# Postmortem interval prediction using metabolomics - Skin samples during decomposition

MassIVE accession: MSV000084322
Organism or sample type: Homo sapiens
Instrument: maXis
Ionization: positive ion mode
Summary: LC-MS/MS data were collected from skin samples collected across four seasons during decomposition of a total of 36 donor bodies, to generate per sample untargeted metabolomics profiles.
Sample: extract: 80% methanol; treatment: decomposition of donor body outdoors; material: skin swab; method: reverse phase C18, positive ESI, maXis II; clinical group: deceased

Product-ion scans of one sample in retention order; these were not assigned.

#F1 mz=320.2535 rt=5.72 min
strong (>30%): 320.2502
medium (5-30%): 163.0896 166.0822 191.1158 261.0956 275.2387 318.1692 318.2318
weak (<5%): 108.0858 119.0425 124.1147 135.0407 160.9733 189.1054 190.1644 205.1977 227.0763 311.1978

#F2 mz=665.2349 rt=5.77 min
strong (>30%): 337.1020 351.1177
medium (5-30%): 335.2220 338.1088 352.1212 663.4349
weak (<5%): 336.2226 339.1044 351.2096 353.1297

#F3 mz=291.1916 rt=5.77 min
strong (>30%): 291.1898
medium (5-30%): 109.0652 125.0974 139.1108 151.0731 165.1277 195.1433 196.1723 209.1517 213.1207 219.1720 233.0813 235.1518 238.2273 247.1987 274.2413 275.1033 275.2019

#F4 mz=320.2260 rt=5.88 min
strong (>30%): 301.2135 318.2382 320.2281
medium (5-30%): 155.1063 159.1163 233.1969 263.2327 302.2110 303.2422 318.1771 318.2818
weak (<5%): 123.1107 217.1519 221.1469 267.1483 275.2584 301.1689 303.1666

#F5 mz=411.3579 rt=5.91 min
strong (>30%): 411.3518
medium (5-30%): 129.0938 148.0652 161.0905 175.1526 185.1135 195.1406 226.2470 235.1723 235.2037 249.2110 255.1026 293.1372 310.1955 365.3405 395.3543 409.1474 409.3216

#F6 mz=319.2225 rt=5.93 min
strong (>30%): 319.2221
medium (5-30%): 301.1800 301.2167 302.2114 317.2083 317.2986
weak (<5%): 97.0693 100.0768 105.0341 106.0334 137.1241 150.0507 176.1146 179.0744 182.0962 183.1249 284.1954 295.0782

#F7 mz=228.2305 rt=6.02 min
strong (>30%): 228.2314
medium (5-30%): 102.0775 105.0287 149.0380 149.0610 149.0938 150.0610 158.1266 167.1371 172.1634 211.1043

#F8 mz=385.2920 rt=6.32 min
strong (>30%): 385.2915
medium (5-30%): 105.0370 320.2924 321.2894 366.3203
weak (<5%): 100.0763 122.0617 187.1479 204.1021 229.1309 256.2341 320.2199 341.1611 354.2949 368.3152 368.3506 383.2097 383.3354

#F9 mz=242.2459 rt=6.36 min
strong (>30%): 172.1692 242.2447
medium (5-30%): 103.0735 113.0682 119.0863 149.1290 152.0992 173.1295 183.1038 183.1351 200.1906 201.1893 207.1241 225.2172 239.2729
weak (<5%): 173.0133

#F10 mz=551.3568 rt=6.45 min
strong (>30%): 551.3525
medium (5-30%): 549.3282 549.3719
weak (<5%): 89.0608 133.0774 133.0829 177.1070 221.1190 233.0741 243.2322 271.2682 315.2794 319.2326 323.2512 337.0966 338.1041 357.2212 548.3809

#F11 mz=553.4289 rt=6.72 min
strong (>30%): 177.1122 371.2280 553.4244
medium (5-30%): 89.0621 117.0901 133.0856 178.1106 183.2099 221.1362 227.2325 239.1471 271.2615 283.1691 303.2134 315.2897 316.2983 327.2045 509.3984

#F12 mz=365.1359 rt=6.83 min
strong (>30%): 365.1356
weak (<5%): 145.1041 163.1465 170.0944 170.1158 184.0791 195.1240 198.1933 235.1393 240.1552 240.1951 266.2406 321.2888 322.3087 331.2339 346.3045 351.2909 363.2779

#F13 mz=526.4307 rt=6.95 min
strong (>30%): 89.0601 133.0860 177.1128 184.0728 229.1475 337.0696 341.3107 509.3097 509.3990 511.3641 523.4235 524.3799
medium (5-30%): 117.0945 227.1290 245.1734 318.1795 510.3867 510.4138

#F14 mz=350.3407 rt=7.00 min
strong (>30%): 350.3415
medium (5-30%): 151.0891 332.1947
weak (<5%): 100.0737 107.0712 142.1171 170.1580 175.0806 198.1708 211.0920 230.1809 239.2109 245.2309 281.2941 311.0407 332.1382 333.3037 348.3380

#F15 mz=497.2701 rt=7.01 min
strong (>30%): 479.3789 495.3296 497.2766
medium (5-30%): 151.1466 191.1704 216.0658 233.1311 252.1967 261.0689 261.0869 279.2300 283.1851 350.2725 450.3720 480.3446 495.2422 495.2679 495.3740

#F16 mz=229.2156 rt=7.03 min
strong (>30%): 229.2193
medium (5-30%): 103.0742 125.0958 132.1038 167.0733 168.0667 171.0968 200.1683 211.0679 214.0927
weak (<5%): 89.0583 96.0884

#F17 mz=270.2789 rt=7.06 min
strong (>30%): 200.2041 201.1794 214.2195
medium (5-30%): 93.0699 95.0697 107.0792 129.1097 184.1663 190.1003 193.1998 212.1796 215.1534 229.1652 229.1923 229.2188 230.2136 247.2100 251.1958

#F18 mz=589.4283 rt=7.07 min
strong (>30%): 337.1043 589.4299
medium (5-30%): 256.2607 333.2937
weak (<5%): 151.0932 155.0974 257.2749 294.2717 295.2299 319.2132 331.2025 333.2156 334.1603 335.2375 338.1095 409.3563 587.3513 587.4020

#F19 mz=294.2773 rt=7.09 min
strong (>30%): 294.2778
medium (5-30%): 79.0538 95.0805 114.0934 119.0806 129.0901 140.1018 151.0879 153.0972 171.1318 182.1364 189.1140 209.1588 212.2016 219.1339 235.1954 256.2477 277.1502

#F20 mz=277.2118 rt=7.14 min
strong (>30%): 277.2086
medium (5-30%): 219.2069
weak (<5%): 123.1149 130.8368 167.1136 173.1288 191.0930 221.1132 233.1319 237.2257 261.2115

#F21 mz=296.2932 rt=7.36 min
strong (>30%): 151.1055 189.1186 256.2557 296.2907
medium (5-30%): 109.0978 113.1191 145.1034 149.1214 164.1523 181.1113 193.1938 199.1955 235.1405 255.2395 261.1725 277.2085 278.2048 279.2378

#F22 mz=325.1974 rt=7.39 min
strong (>30%): 325.1974
weak (<5%): 138.9838 139.1089 167.0711 170.7892 222.1885 223.1707 228.1114 236.2417 247.2032 247.2522 256.1418 265.2373 282.2800 284.2771 301.2327 307.2659 310.2955

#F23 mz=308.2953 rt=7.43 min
strong (>30%): 291.2627 308.2909
medium (5-30%): 95.0899 97.0955 105.0291 111.0820 142.1233 165.1248 173.0960 185.1477 193.1901 209.1902 212.2043 233.2216 251.2385 291.2305 292.2655 293.1979

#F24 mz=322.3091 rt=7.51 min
strong (>30%): 322.3061
medium (5-30%): 97.0557 97.1050 128.1004 145.0760 156.1203 156.1478 157.1379 176.1440 177.1618 179.1309 196.0931 209.0633 212.1989 226.2200 245.2306 280.2519 303.2125

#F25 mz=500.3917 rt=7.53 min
strong (>30%): 170.1182 482.3751 498.3467
medium (5-30%): 115.0214 162.0952 171.1052 180.0765 217.1098 244.1526 313.2788 314.2735 339.2900 382.3159 482.3239 483.3829 497.3039 497.3637 497.4714

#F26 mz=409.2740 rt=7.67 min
strong (>30%): 409.2711
medium (5-30%): 109.0973 111.0417 122.1027 128.0616 135.0676 182.1148 193.1231 203.1663 257.0447 300.2467 324.2195 338.2756 339.1539 393.3398 394.2656 407.2783 407.3454

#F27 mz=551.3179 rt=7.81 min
strong (>30%): 551.3222
medium (5-30%): 211.0992 265.2523 421.1805 449.2330 451.2461 452.2664 495.2506 549.3096 549.3783
weak (<5%): 167.0459 263.1399 271.2678 353.2535 477.2388 496.2669 548.3643 549.4567

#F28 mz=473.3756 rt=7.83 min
strong (>30%): 313.2692 455.3725
medium (5-30%): 97.0868 97.1044 107.0885 149.1278 217.1386 239.2358 297.2736 313.2372 314.2494 314.2814 331.2767 456.3791 471.3015 471.3311 471.3635 471.4145

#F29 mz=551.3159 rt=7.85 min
strong (>30%): 549.3711 551.3193
medium (5-30%): 83.0135 218.1191 350.3365 376.2188 449.2321 495.2650 549.2788
weak (<5%): 99.0863 254.2532 262.2450 293.1699 298.1619 333.2233 451.2727 477.2203 531.3593

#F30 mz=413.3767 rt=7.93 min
strong (>30%): 91.0552 97.1039 159.1229 171.1169 173.1571 174.1226 201.1572 205.1758 241.2297 256.1782 371.2162 395.3594 396.3279 396.3673 398.3423 411.3369
medium (5-30%): 168.1089 303.2050

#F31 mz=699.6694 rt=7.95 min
strong (>30%): 350.3416
medium (5-30%): 155.1089 231.1306 350.2743 351.2379 351.3389 352.3509 372.3211 404.2916 523.3451 697.4763
weak (<5%): 145.0670 263.2362 321.2212 425.2303 441.2164 444.2939 681.4982

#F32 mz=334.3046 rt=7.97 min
strong (>30%): 334.3028
medium (5-30%): 149.0547 332.2813
weak (<5%): 187.1596 219.1951 224.1913 289.1407 298.0238 319.3065

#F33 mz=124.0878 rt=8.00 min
strong (>30%): 124.0862
medium (5-30%): 107.0557

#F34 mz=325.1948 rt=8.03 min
strong (>30%): 325.1962
medium (5-30%): 228.1949 239.2394 323.2759
weak (<5%): 101.0536 121.0965 162.0909 204.9836 228.2211 240.2335 242.2378 256.2486 265.2270 269.1094 269.2723 283.9315 323.2289 323.3200

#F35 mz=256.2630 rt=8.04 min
strong (>30%): 105.0334 117.0914 149.1335 163.0753 186.1104 201.1587 219.1961

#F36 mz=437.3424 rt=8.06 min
strong (>30%): 437.3371
weak (<5%): 98.0565 99.1193 123.1212 172.1148 173.1277 178.1282 183.0880 187.1428 192.1769 214.1278 227.0993 239.1854 253.1728 255.2062 263.1796 419.3216 421.3716

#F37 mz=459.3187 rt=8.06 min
strong (>30%): 459.3212
weak (<5%): 101.0645 105.0665 153.1209 233.0770 275.1868 276.1986 303.2225 338.3051 360.3537 361.3336 421.4523 429.2730 444.2837 456.3774 456.9635 457.3224 457.3584

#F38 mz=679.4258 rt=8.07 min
strong (>30%): 677.4207 679.4182
medium (5-30%): 171.1220 175.1412 183.0229 296.2385 319.2216 337.0653 337.1025 338.3468 360.3140 364.2657 365.1342 382.2649 382.3006 567.2632 623.3256 677.5115

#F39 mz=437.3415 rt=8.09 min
strong (>30%): 437.3409
medium (5-30%): 419.3326
weak (<5%): 96.0347 114.1240 163.1100 177.1148 191.1577 199.1150 202.1444 213.1235 227.1788 233.1253 360.3361 382.8937 417.3228 420.3378 421.3463 435.3297

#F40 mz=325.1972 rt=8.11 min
strong (>30%): 325.1998
weak (<5%): 128.1093 131.0875 183.1481 198.1695 256.2217 256.2605 265.2635 269.1353 307.1710 322.9544 323.2275

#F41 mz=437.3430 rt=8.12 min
strong (>30%): 437.3406
medium (5-30%): 94.0740 95.0860 105.0716 159.0664 163.1488 175.1602 191.1431 245.2276 260.1717 263.2317 274.2577 277.2032 416.3146 417.3266 419.3384 434.3929 435.3210

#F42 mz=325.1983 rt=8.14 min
strong (>30%): 325.2004
medium (5-30%): 98.0561 99.0860 102.0965 109.0951 137.1273 147.0774 158.1453 184.1659 214.2154 256.2318 256.2636 260.2560 263.8619 323.3191
weak (<5%): 268.2422 297.2564 308.1166

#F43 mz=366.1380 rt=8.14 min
strong (>30%): 366.1426
medium (5-30%): 83.0720 130.1277 151.1512 157.1038 171.1304 175.1405 212.1944 213.1754 251.2408 255.2263 285.9673 316.2037 326.3384 327.3461 364.2604 364.3141 364.3469

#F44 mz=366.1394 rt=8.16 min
strong (>30%): 96.0895 127.1309 143.1048 157.1025 160.1080 163.0607 173.1205 205.2013 219.2177 227.1366 243.0238 256.2451 264.2114 324.3236 326.3506 341.2385 349.2971 364.3529

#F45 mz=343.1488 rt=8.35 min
strong (>30%): 163.0723
medium (5-30%): 95.0884 105.0315 106.1216 135.1128 175.1517 182.1631 341.1662 341.2582 341.3538
weak (<5%): 219.1954

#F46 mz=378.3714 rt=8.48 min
strong (>30%): 95.0865 109.1031 111.0814 125.1349 170.0987 170.1391 184.1676 195.0765 198.1988 276.2857 335.3023 336.3654 337.0881
medium (5-30%): 316.2043

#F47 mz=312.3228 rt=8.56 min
strong (>30%): 312.3218
medium (5-30%): 97.1044 113.0968 134.0510 226.1489 230.1401 256.2542 277.2114 293.1451 293.2025 295.2160 310.2947 310.6927
weak (<5%): 294.1318

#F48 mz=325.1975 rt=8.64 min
strong (>30%): 256.2573 325.1931
medium (5-30%): 186.1772 194.0957 214.0495 269.1550 272.0789 284.0833 284.2708 305.2644 323.1812 323.2133
weak (<5%): 116.0926 165.8431

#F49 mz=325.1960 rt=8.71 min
strong (>30%): 325.1943
medium (5-30%): 92.0310 158.1488 165.0924 172.1496 241.2095 256.2529 269.1443 278.1898
weak (<5%): 323.2656

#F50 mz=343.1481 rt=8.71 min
strong (>30%): 163.0725
medium (5-30%): 105.0333 109.0710 163.0465 266.2426 286.2994 296.2968 324.2769 341.2543 341.3528
weak (<5%): 180.1091

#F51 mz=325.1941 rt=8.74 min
strong (>30%): 325.1922
medium (5-30%): 212.0838 235.9008 255.2815 256.2537 269.1212 284.2984 295.2041
weak (<5%): 122.8309 130.9009 166.0109 264.9374

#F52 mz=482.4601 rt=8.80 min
strong (>30%): 264.2645 464.4510 465.4583
medium (5-30%): 97.1051 127.1522 224.1636 236.2363 252.2709 264.2277 265.2520 265.2794 266.2739 282.2686 294.2412 446.4099 465.3919 467.4231 480.3710

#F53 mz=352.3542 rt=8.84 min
strong (>30%): 352.3589
medium (5-30%): 179.1469 184.1420 198.1813 227.2039 257.1660 284.2919 308.2831 310.0165 350.3253 350.3605
weak (<5%): 156.1662 212.1972 298.1507 335.3022 350.1860

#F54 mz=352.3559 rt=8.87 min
strong (>30%): 352.3528
medium (5-30%): 88.1051 90.9658 93.0727 123.1219 170.1445 187.1427 215.0769 227.1245 240.0582 284.2887 296.2868 297.2349 311.3027 313.2676 348.0713 349.3387
weak (<5%): 217.0759

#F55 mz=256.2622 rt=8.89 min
strong (>30%): 169.1159 175.1042 190.9023 239.1958 252.1580

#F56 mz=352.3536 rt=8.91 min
strong (>30%): 352.3559
medium (5-30%): 170.1412 184.1727 253.1593 284.2951 304.3120 305.2031 310.3042 333.2413 350.1676 350.3538 350.4091

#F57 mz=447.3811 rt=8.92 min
strong (>30%): 447.3825
medium (5-30%): 140.0772 161.0717 166.1274 179.0297 181.0853 187.0897 223.1284 227.0153 239.1268 251.1627 303.2270 333.1106 359.3572 360.0309 364.2691 445.1991 445.2306

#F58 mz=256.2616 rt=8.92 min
strong (>30%): 256.2609
medium (5-30%): 219.2082 254.2399

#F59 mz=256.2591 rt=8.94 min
strong (>30%): 256.2601
medium (5-30%): 149.0695 237.2180 239.0834
weak (<5%): 130.1055 210.1210

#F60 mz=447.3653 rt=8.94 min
strong (>30%): 155.1862 163.1181 169.0771 171.1159 177.1202 181.0833 190.0843 237.1514 277.0355 287.0972 303.2608 317.8399 333.1056 389.1740 430.3070 432.2477 445.1997 445.2327

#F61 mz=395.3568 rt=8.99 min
strong (>30%): 97.0841 97.1057 138.1295 151.1345 161.1240 165.1610 173.1334 185.1271 195.1297 207.0940 239.1454 251.2390 337.0374 337.1058 355.3253 377.1909 377.2875 393.2707

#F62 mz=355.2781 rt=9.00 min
strong (>30%): 355.2777
medium (5-30%): 116.0771 254.0658 284.3021 353.2351 353.2697 353.3512
weak (<5%): 278.2909 339.2497

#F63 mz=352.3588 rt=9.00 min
strong (>30%): 352.3613
medium (5-30%): 107.0827 111.0800 149.1163 157.1051 160.1286 170.1423 184.1700 191.1039 199.1619 293.1636 311.2943 324.3359 333.2796
weak (<5%): 275.1587 350.2908 350.3405

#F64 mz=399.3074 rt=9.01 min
strong (>30%): 81.0639 154.1435 289.2578 299.1506 341.3268 382.9872 397.1113 397.2388 397.3170 397.3515
medium (5-30%): 122.0888 366.0936

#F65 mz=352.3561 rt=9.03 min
strong (>30%): 178.1116 338.1535 350.3437
medium (5-30%): 135.1192 170.1085 170.1540 184.1724 213.2111 217.0801 222.0409 252.2406 277.2032 279.2207 284.2776 333.2968

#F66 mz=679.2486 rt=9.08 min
strong (>30%): 337.0994 365.1339
medium (5-30%): 149.0966 161.0859 199.1690 230.1475 239.2317 264.2628 270.1740 338.0911 342.1604 366.1372 367.2774 399.3117 507.3960 676.4941 677.4385 677.4979

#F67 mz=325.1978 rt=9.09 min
strong (>30%): 325.1954
medium (5-30%): 174.9954 212.2039 268.1357 281.2021 323.1387
weak (<5%): 109.0867 163.1372 171.1171 247.2090 266.1026 284.9098 289.2992 307.2641 309.2083 323.1809 323.3369

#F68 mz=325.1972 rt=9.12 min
strong (>30%): 325.1979
medium (5-30%): 172.1473 211.0754 256.2488 260.2380 279.9019
weak (<5%): 131.0564 156.9940 184.1499 213.0538 223.1465 267.1361 268.0541 293.7869 323.2200

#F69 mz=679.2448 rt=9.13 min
strong (>30%): 337.1043 365.1389 366.1315
medium (5-30%): 93.0653 119.0838 175.1320 247.1034 258.1945 268.1863 337.0706 348.3524 367.1447 455.3969 676.5149 676.5405 677.4160 677.4668 677.5270

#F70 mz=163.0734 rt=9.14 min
strong (>30%): 163.0731
medium (5-30%): 105.0345 105.0721

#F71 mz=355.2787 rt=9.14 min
strong (>30%): 222.0584 233.2177 279.2401 284.3000 353.2503 353.3518
medium (5-30%): 195.1135 317.2052 322.0056

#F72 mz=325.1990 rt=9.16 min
strong (>30%): 325.1995
medium (5-30%): 137.0023 175.1401 178.0242 211.0707 251.0382 256.2615 271.1955 323.2836
weak (<5%): 101.9886

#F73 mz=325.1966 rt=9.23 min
strong (>30%): 325.1935
medium (5-30%): 97.1038 126.1246 196.2203 211.0032 236.0725 239.2235 251.1586 261.9027 265.2069 323.1614 323.2807
weak (<5%): 286.8034

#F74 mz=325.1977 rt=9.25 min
strong (>30%): 325.1960
medium (5-30%): 156.9764 157.0672 158.1561 256.2451 261.8880 269.1226 283.1295 288.1705 323.1899
weak (<5%): 321.2936
